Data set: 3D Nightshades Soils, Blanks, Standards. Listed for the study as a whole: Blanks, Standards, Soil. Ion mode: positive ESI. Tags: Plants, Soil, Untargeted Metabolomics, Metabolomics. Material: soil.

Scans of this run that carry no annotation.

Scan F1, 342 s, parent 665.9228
133.085	100
144.075	93
166.086	72
171.062	49
173.091	38
177.108	66
188.099	62
199.093	62
214.118	42
215.085	70
217.158	79
393.213	36
437.232	37
477.276	46
525.285	45
569.318	67
570.322	37
595.325	38
613.336	97
614.341	45
657.363	69

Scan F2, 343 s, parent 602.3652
127.033	4
133.084	14
147.079	4
155.069	5
171.059	6
177.112	8
186.082	3
188.102	4
216.094	3
243.118	5
271.148	3
287.143	4
349.176	4
393.204	4
419.218	7
437.227	5
481.257	5
482.261	5
491.298	4
525.292	6
569.309	9
602.362	100

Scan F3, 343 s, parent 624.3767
199.090	2
331.952	3
351.959	2
393.969	6
413.973	2
415.972	2
455.984	5
475.991	3
477.988	6
540.005	14
558.016	5
622.028	100
624.375	14

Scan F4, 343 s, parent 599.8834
124.079	43
133.084	100
144.074	31
147.079	30
149.096	21
166.089	22
173.097	22
177.108	34
188.098	20
199.093	23
217.156	29
243.119	28
287.143	20
331.167	17
419.225	20
437.236	21
481.259	42
525.286	50
569.309	34

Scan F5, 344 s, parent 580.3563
133.083	10
155.066	5
171.062	6
177.109	5
199.090	5
200.101	4
215.081	5
217.156	5
232.088	4
243.120	6
287.142	4
315.172	4
347.165	6
375.197	4
391.189	5
437.242	7
481.260	8
505.310	5
525.285	10
569.303	5
577.375	4
580.349	100

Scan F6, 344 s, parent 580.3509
127.035	8
133.082	22
144.075	10
147.079	7
155.062	10
166.086	6
177.110	6
199.092	7
228.127	6
287.149	7
303.144	7
331.172	11
353.264	13
375.199	11
437.233	6
481.257	11
507.274	6
525.290	7
565.343	7
569.310	7
577.841	8
580.349	100

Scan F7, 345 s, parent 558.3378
111.041	4
123.114	5
133.083	7
144.072	9
166.087	4
177.109	6
239.237	8
243.124	5
287.147	4
303.142	6
313.269	15
331.170	4
391.188	6
393.200	6
477.275	5
481.259	12
525.283	7
558.335	100

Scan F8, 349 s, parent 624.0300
351.959	2
393.969	4
413.974	2
415.973	2
455.985	5
475.991	3
477.989	7
540.004	16
558.015	4
622.028	100
624.028	3

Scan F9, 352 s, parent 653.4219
433.245	5
447.274	14
448.280	7
653.421	100

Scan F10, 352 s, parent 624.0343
289.942	2
291.937	2
331.952	2
351.957	2
393.969	5
413.978	2
415.969	2
455.988	3
475.993	4
477.989	6
540.006	16
541.006	2
558.017	5
622.029	100
624.030	3

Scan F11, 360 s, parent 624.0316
393.968	3
413.975	2
455.983	4
475.992	5
477.986	6
540.005	14
541.007	2
558.014	7
622.029	100

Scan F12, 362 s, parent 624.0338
331.950	2
333.946	2
393.967	5
413.977	2
415.968	3
455.986	4
475.993	4
477.989	7
540.006	16
541.008	2
558.013	4
622.029	100
624.027	3

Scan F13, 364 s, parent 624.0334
393.969	4
413.974	3
455.986	4
475.991	3
477.987	6
540.004	16
558.015	4
622.028	100
624.033	3

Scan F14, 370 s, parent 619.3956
247.996	6
269.931	7
289.943	15
291.935	6
316.938	6
331.952	16
351.956	12
353.958	8
371.964	7
393.969	18
395.962	6
413.976	18
415.972	15
455.984	29
457.984	8
475.990	19
477.988	28
478.987	7
540.004	100
541.010	8
558.016	36
559.015	6

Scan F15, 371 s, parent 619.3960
125.989	9
261.184	6
269.938	7
289.943	12
290.925	7
291.938	10
331.951	22
333.941	13
349.960	9
351.956	10
353.952	8
372.950	5
373.962	10
393.970	24
413.977	20
415.968	12
455.984	13
475.994	17
477.988	42
540.004	100
541.013	9
558.016	33

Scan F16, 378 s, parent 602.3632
133.084	12
147.081	7
149.093	5
165.088	10
166.086	6
188.098	6
210.109	5
479.240	5
599.851	6
600.343	7
602.362	100

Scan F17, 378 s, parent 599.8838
121.064	61
133.084	94
135.078	100
144.077	81
147.078	55
149.096	50
165.091	72
166.090	50
177.111	73
188.099	81
191.137	53
192.140	41
235.168	90
521.308	60
565.331	44
596.383	42
597.387	71

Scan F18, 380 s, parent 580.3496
121.063	6
133.084	6
144.075	9
147.078	3
155.066	2
165.088	3
177.108	5
221.133	3
235.166	7
441.240	3
477.279	5
580.349	100

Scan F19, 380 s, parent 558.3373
111.039	2
121.063	2
133.085	4
144.074	6
147.079	2
165.091	4
166.088	4
177.109	4
188.101	3
191.105	2
191.140	3
209.118	2
210.118	2
221.140	2
235.170	3
271.148	2
348.169	2
477.288	2
521.313	2
523.302	2
555.826	3
558.337	100

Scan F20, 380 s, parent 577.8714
121.062	67
133.082	59
144.074	100
165.088	82
166.090	62
177.110	85
188.100	61
191.142	85
210.115	84
219.173	41
232.124	41
235.162	78
477.279	56
521.310	44
536.326	48

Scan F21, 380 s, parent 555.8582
121.064	100
133.084	87
135.078	44
144.076	65
147.077	51
165.090	38
166.086	50
177.110	98
188.103	47
191.141	52
209.115	55
210.112	28
221.138	41
235.167	72
248.132	22
254.147	34
407.207	32
433.250	48
477.289	29
521.318	29
523.295	33
553.361	28

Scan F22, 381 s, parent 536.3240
121.063	4
133.084	4
144.075	4
165.086	2
166.088	4
177.111	3
188.102	2
191.141	4
209.115	2
210.112	2
221.135	2
232.125	1
235.165	3
265.132	2
305.247	2
331.172	2
407.201	2
477.283	2
522.307	1
533.313	3
533.816	2
536.324	100

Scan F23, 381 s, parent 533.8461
121.063	100
133.085	69
144.076	67
147.078	62
149.094	19
165.089	55
166.089	65
177.110	95
188.100	33
191.141	57
204.104	21
210.113	28
217.155	28
226.117	22
232.126	20
235.165	52
270.145	20
287.141	19
433.258	31
477.279	33
521.310	31
525.293	20

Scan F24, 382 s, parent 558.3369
121.064	9
133.086	6
144.075	7
147.077	5
166.089	8
188.102	7
191.142	5
221.134	4
235.164	5
558.337	100

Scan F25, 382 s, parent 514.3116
121.064	3
122.066	1
133.084	3
144.074	3
146.092	1
147.081	3
165.089	4
166.089	6
177.112	2
188.101	2
191.140	2
209.112	1
210.114	2
235.166	1
271.153	1
477.278	2
478.288	2
479.261	2
495.263	1
511.305	3
511.805	3
514.311	100

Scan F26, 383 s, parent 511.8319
121.064	100
133.084	89
144.076	66
147.077	61
165.090	24
166.089	69
177.111	94
188.101	46
191.142	88
205.154	27
209.114	30
210.110	27
221.137	45
235.170	43
259.203	24
270.144	33
419.227	27
477.281	45
478.287	23
479.265	32
481.259	46
509.339	37

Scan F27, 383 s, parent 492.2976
121.063	4
133.083	4
144.074	4
147.080	2
165.088	3
166.086	2
177.111	2
188.101	2
191.140	2
209.118	1
221.133	2
226.116	2
235.169	2
331.172	1
375.187	1
457.256	1
477.277	1
481.257	1
489.283	3
489.792	3
490.282	2
492.297	100

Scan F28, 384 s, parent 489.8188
121.063	83
124.076	22
133.084	100
144.075	72
147.081	21
149.093	40
155.100	22
165.088	71
166.088	54
177.111	64
191.142	26
204.104	25
210.112	50
235.167	35
243.116	22
331.170	27
363.176	22
419.220	25
433.254	29
451.227	35
457.259	35
481.263	25

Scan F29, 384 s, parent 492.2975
119.084	1
121.063	5
133.084	4
144.077	2
147.077	2
163.073	1
165.088	3
177.112	2
188.103	3
191.141	2
204.102	2
209.112	2
221.140	2
243.114	1
331.171	2
457.256	2
477.278	2
481.264	1
489.287	4
489.789	4
490.283	3
492.297	100

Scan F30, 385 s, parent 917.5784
161.130	1
165.087	1
177.111	1
200.109	1
217.155	1
218.161	1
235.164	1
375.199	1
419.233	1
639.349	1
917.579	100
